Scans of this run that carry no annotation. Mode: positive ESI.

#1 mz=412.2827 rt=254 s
low abundance [≤ 10 %]: 388.875	298.099	364.948	401.246	92.897	73.994	114.010	52.972	81.989	69.070	95.086. less abundant [10–40 %]: 91.889. abundant [> 40 %]: 412.283.

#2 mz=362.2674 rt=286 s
low abundance [≤ 10 %]: 91.890	95.086	90.977	99.044	189.069	270.801	158.964	292.793	85.065	109.101	56.963	121.147	81.070. abundant [> 40 %]: 362.267.

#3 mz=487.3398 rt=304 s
low abundance [≤ 10 %]: 96.922	86.097	90.977	155.061	80.948	82.936	133.102	63.999	117.135. less abundant [10–40 %]: 132.103. abundant [> 40 %]: 487.340.

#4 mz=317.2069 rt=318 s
low abundance [≤ 10 %]: 99.044	95.086	194.782	218.904	202.822	118.115	306.718	202.800	186.159	129.864. less abundant [10–40 %]: 298.276	81.070. abundant [> 40 %]: 317.207.

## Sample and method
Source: Homo sapiens
MS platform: Q Exactive
Preparation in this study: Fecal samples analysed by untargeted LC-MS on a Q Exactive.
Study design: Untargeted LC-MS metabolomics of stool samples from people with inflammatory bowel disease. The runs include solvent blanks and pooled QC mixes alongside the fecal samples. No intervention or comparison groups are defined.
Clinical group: inflammatory bowel disease
Material: feces
Data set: IBD Stool Samples Metabolomics
